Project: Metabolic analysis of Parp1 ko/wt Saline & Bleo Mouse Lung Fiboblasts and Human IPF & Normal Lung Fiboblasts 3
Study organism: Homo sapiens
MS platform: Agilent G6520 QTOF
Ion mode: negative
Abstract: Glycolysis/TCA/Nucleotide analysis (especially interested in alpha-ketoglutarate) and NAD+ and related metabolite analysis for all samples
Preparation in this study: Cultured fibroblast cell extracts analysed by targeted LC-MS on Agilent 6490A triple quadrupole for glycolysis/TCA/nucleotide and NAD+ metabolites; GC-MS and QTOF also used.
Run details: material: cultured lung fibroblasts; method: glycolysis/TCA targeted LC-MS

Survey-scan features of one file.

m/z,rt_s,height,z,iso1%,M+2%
132.938,994,8.6e2,-,-,-
470.253,994,8.1e2,-,-,-
232.923,995,2.0e3,-,-,-
189.053,995,8.3e2,-,-,-
228.993,995,7.7e2,-,-,-
156.989,997,1.9e3,-,-,-
188.056,998,2.3e3,-,-,-
152.938,998,1.4e3,-,-,-
176.044,998,1.2e3,-,-,-
168.911,998,8.1e2,-,-,-
130.050,999,2.7e3,-,-,-
257.174,999,1.3e3,-,-,-
215.129,999,8.5e2,-,-,-
132.031,1001,7.6e2,-,-,-
611.139,1002,1.0e3,-,-,-
336.059,1002,7.2e2,-,-,-
241.217,1003,1.4e3,-,-,-
227.199,1003,8.4e2,-,-,-
174.952,1003,7.8e2,-,-,-
115.076,1004,1.2e3,-,-,-
984.012,1004,1.1e3,-,-,-
192.958,1004,1.0e3,-,-,-
229.141,1004,6.9e2,-,-,-
322.044,1005,1.2e3,-,-,-
131.034,1005,1.1e3,-,-,-
145.051,1005,1.1e3,-,-,-
635.121,1005,9.3e2,-,-,-
671.096,1005,8.7e2,-,-,-
687.073,1006,1.2e3,1,27,52
236.988,1006,8.3e2,-,-,-
89.024,1006,7.2e2,-,-,-
156.994,1007,2.1e3,-,-,-
194.945,1007,7.2e2,-,-,-
115.072,1008,1.4e3,-,-,-
651.101,1008,1.3e3,-,-,-
154.995,1009,1.8e3,-,-,-
190.972,1009,1.3e3,-,-,-
117.016,1010,1.8e3,-,-,-
192.963,1011,1.6e3,-,-,-
308.990,1011,1.4e3,-,-,-
379.069,1011,7.5e2,-,-,-
142.019,1011,7.0e2,-,-,-
257.042,1012,1.8e3,-,-,-
156.999,1012,1.4e3,-,-,-
281.245,1012,9.2e2,-,-,-
72.993,1012,8.2e2,-,-,-
275.021,1013,1.8e3,-,-,-
385.014,1013,1.0e3,-,-,-
136.984,1013,9.1e2,-,-,-
230.920,1014,7.8e2,-,-,-
258.039,1015,1.2e3,-,-,-
227.202,1015,9.6e2,-,-,-
209.031,1015,8.2e2,-,-,-
302.942,1016,2.8e3,-,-,-
624.050,1016,1.9e3,1,31,-
284.267,1016,1.1e3,-,-,-
152.946,1016,1.1e3,-,-,-
171.132,1016,9.3e2,-,-,-
288.966,1017,1.5e3,-,-,-
496.982,1017,1.3e3,-,-,-
332.043,1018,2.9e3,-,-,-
78.959,1018,1.8e3,-,-,-
481.007,1018,1.1e3,-,-,-
459.030,1019,2.6e3,1,16,-
536.086,1019,1.2e3,-,-,-
174.955,1019,7.9e2,-,-,-
360.904,1019,7.8e2,-,-,-
511.020,1020,1.7e3,-,-,-
311.012,1020,1.5e3,-,-,-
264.038,1020,1.0e3,-,-,-
584.955,1020,8.1e2,-,-,-
526.994,1021,2.1e3,-,-,-
243.026,1021,1.9e3,-,-,-
136.892,1021,1.7e3,-,-,-
495.062,1021,1.3e3,-,-,-
560.077,1021,9.9e2,1,27,-
490.043,1021,9.4e2,-,-,-
588.083,1021,7.1e2,-,-,-
338.974,1022,1.0e3,-,-,-
468.991,1022,8.5e2,-,-,-
326.980,1023,2.8e3,-,-,-
362.993,1023,1.7e3,-,-,-
364.947,1023,1.3e3,-,-,-
273.036,1023,1.1e3,-,-,-
280.999,1023,8.5e2,-,-,-
856.984,1023,7.9e2,-,-,-
234.892,1023,7.3e2,-,-,-
306.986,1024,1.7e3,-,-,-
431.032,1024,1.4e3,-,-,-
346.992,1024,1.4e3,-,-,-
281.248,1024,1.1e3,-,-,-
115.076,1024,1.0e3,-,-,-
188.962,1024,8.4e2,-,-,-
547.051,1024,7.8e2,-,-,-
191.020,1025,1.1e3,-,-,-
386.999,1026,2.5e3,-,-,-
525.070,1026,2.3e3,-,-,-
270.962,1026,1.0e3,-,-,-
424.953,1026,9.3e2,-,-,-
638.995,1026,9.1e2,-,-,-
1008.002,1026,7.8e2,-,-,-
351.056,1027,2.5e3,1,28,-
305.043,1027,2.1e3,-,-,-
348.087,1027,1.4e3,1,25,-
435.064,1027,1.4e3,1,32,-
160.961,1027,1.2e3,-,-,-
571.040,1027,1.2e3,-,-,-
408.976,1027,9.6e2,-,-,-
414.974,1027,8.0e2,-,-,-
245.010,1027,7.8e2,-,-,-
686.138,1027,7.8e2,-,-,-
763.978,1027,7.7e2,-,-,-
263.046,1027,6.9e2,-,-,-
618.084,1028,2.4e3,1,28,-
319.041,1028,1.8e3,-,-,-
236.985,1028,1.6e3,-,-,-
281.002,1028,1.1e3,-,-,-
358.089,1028,1.0e3,-,-,-
296.974,1028,8.9e2,-,-,-
216.914,1028,8.7e2,-,-,-
118.941,1028,8.6e2,-,-,-
801.059,1028,7.3e2,-,-,-
336.998,1029,2.8e3,1,18,-
118.945,1029,9.9e2,-,-,-
200.055,1029,9.4e2,-,-,-
839.016,1029,8.6e2,-,-,-
414.980,1029,7.8e2,-,-,-
135.030,1030,2.1e3,-,-,-
318.979,1030,2.0e3,-,-,-
984.003,1030,1.3e3,-,-,-
391.570,1030,1.0e3,2,34,-
308.071,1030,1.0e3,-,-,-
910.062,1030,1.0e3,-,-,-
300.980,1030,8.4e2,-,-,-
404.041,1030,8.4e2,-,-,-
129.091,1030,7.6e2,-,-,-
926.042,1031,2.1e3,1,32,-
942.013,1031,1.6e3,-,-,-
888.083,1031,1.5e3,-,-,-
190.036,1031,1.0e3,-,-,-
741.995,1031,1.0e3,-,-,-
390.912,1031,9.1e2,-,-,-
300.978,1031,8.5e2,-,-,-
392.911,1031,7.6e2,-,-,-
904.055,1032,1.6e3,1,39,-
341.022,1032,1.4e3,-,-,-
654.974,1032,1.1e3,-,-,-
246.969,1032,1.0e3,-,-,-
614.966,1032,9.1e2,-,-,-
726.020,1032,8.1e2,-,-,-
299.005,1032,6.9e2,-,-,-
904.059,1033,1.9e3,1,32,-
494.046,1033,1.6e3,-,-,-
817.031,1033,1.0e3,-,-,-
856.978,1033,8.8e2,-,-,-
136.932,1033,8.4e2,-,-,-
147.041,1033,8.4e2,-,-,-
338.984,1033,8.3e2,-,-,-
333.956,1033,7.0e2,-,-,-
466.973,1033,7.0e2,-,-,-
334.951,1034,3.0e3,-,-,-
582.071,1034,3.0e3,-,-,-
429.019,1034,1.7e3,-,-,-
717.964,1034,1.7e3,-,-,-
382.098,1034,1.5e3,-,-,-
308.076,1034,9.6e2,-,-,-
681.985,1034,9.3e2,-,-,-
703.982,1034,8.4e2,-,-,-
686.009,1034,8.4e2,-,-,-
719.960,1034,7.9e2,-,-,-
630.946,1034,7.8e2,-,-,-
896.016,1035,2.4e3,-,-,-
1042.037,1035,1.7e3,-,-,-
940.000,1035,1.1e3,-,-,-
968.001,1035,1.0e3,-,-,-
581.957,1035,8.0e2,-,-,-
978.974,1035,7.7e2,-,-,-
728.991,1035,7.1e2,-,-,-
885.010,1036,1.4e3,1,45,-
620.032,1036,1.3e3,-,-,-
174.040,1036,1.2e3,-,-,-
380.002,1036,1.2e3,-,-,-
223.022,1036,7.1e2,-,-,-
263.054,1036,7.0e2,-,-,-
522.038,1037,1.8e3,1,39,-
395.975,1037,1.5e3,-,-,-
359.122,1037,1.5e3,-,-,-
863.030,1037,1.5e3,-,-,-
535.036,1037,1.4e3,-,-,-
900.986,1037,1.2e3,-,-,-
666.009,1037,1.1e3,-,-,-
847.053,1037,9.3e2,1,41,-
624.983,1037,8.5e2,-,-,-
662.956,1037,7.7e2,-,-,-
230.018,1037,7.1e2,-,-,-
282.020,1038,2.6e3,-,-,-
359.999,1038,1.1e3,-,-,-
453.018,1038,9.3e2,-,-,-
208.071,1038,8.8e2,-,-,-
701.989,1039,1.8e3,1,28,49
